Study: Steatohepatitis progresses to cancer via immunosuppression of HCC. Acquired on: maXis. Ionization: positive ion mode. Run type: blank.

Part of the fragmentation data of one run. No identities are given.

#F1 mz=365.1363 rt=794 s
Product m/z intensity
-----------------------
90.977      10
125.027     10
138.035     11
145.014     11
184.894     13
199.060     11
226.952     13
227.062     6
250.878     10
252.863     8
298.866     7
305.141     9
325.207     15
336.192     8
336.893     5
344.163     10
363.200     11
365.136     100

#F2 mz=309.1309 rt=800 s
Product m/z intensity
-----------------------
134.032     8
156.074     7
175.031     6
238.910     12
244.952     8
259.051     6
285.024     10
295.226     7
307.232     16
309.133     100

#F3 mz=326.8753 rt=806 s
Product m/z intensity
-----------------------
90.975      100
92.981      12
98.981      10
111.046     7
158.963     38
174.992     13
176.975     7
190.905     7
220.832     9
229.115     11
241.878     12
245.890     37
251.912     23
261.867     9
261.896     10
262.815     6
279.909     19
284.812     18
300.833     10
321.920     7
325.266     9

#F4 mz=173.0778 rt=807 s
Product m/z intensity
-----------------------
151.943     11
173.080     100

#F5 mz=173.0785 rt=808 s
Product m/z intensity
-----------------------
103.050     10
130.057     10
132.099     8
151.941     5
173.078     100

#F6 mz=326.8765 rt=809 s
Product m/z intensity
-----------------------
90.975      100
91.041      4
116.970     9
128.968     12
158.961     35
176.971     8
185.891     10
190.900     14
192.864     6
212.878     8
228.891     8
230.863     6
243.889     14
245.879     7
251.908     5
256.889     12
257.112     8
261.905     12
263.890     9
279.900     22
281.896     7
283.897     8
284.920     22
286.813     5
287.195     10
301.853     8
304.923     8
325.110     17
325.172     17
325.223     19
325.268     9

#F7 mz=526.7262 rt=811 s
Product m/z intensity
-----------------------
90.977      10
171.047     9
188.904     9
190.902     100
191.902     9
200.927     10
204.916     8
208.914     31
209.913     9
226.951     10
227.958     8
242.847     9
246.868     10
280.044     6
282.976     10
294.866     7
294.938     10
306.836     12
323.152     10
336.145     5
342.785     18
344.776     10
364.775     6
387.979     10
412.245     6
446.726     8
481.993     6
523.604     12

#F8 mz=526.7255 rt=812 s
Product m/z intensity
-----------------------
107.966     11
127.067     12
161.006     8
163.917     12
177.110     11
184.896     8
188.913     22
188.983     9
190.900     100
191.910     9
192.899     9
193.049     8
208.909     27
226.954     29
258.886     7
288.840     6
297.958     9
298.972     7
300.968     9
314.866     10
314.924     15
324.792     9
354.807     8
356.003     9
356.897     17
358.821     7
359.157     7
359.811     7
365.886     9
383.982     8
388.841     6
410.758     8
478.746     9
524.312     11
524.371     10
524.789     10

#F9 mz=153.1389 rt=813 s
Product m/z intensity
-----------------------
125.079     11
153.138     100

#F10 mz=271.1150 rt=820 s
Product m/z intensity
-----------------------
132.987     11
134.020     5
135.011     11
167.971     9
184.893     10
226.106     13
269.167     10
271.116     100

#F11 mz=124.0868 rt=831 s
Product m/z intensity
-----------------------
100.951     1
124.087     100

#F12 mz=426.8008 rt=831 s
Product m/z intensity
-----------------------
90.976      100
100.075     7
140.899     9
158.967     15
163.000     12
184.872     7
184.894     9
190.020     6
190.898     9
191.033     9
208.888     9
226.950     7
233.014     5
258.888     5
270.887     10
287.168     7
289.974     7
291.135     14
298.965     11
359.802     6
383.807     9
385.239     9
386.233     7
396.226     11
422.507     6
424.277     9
425.274     15
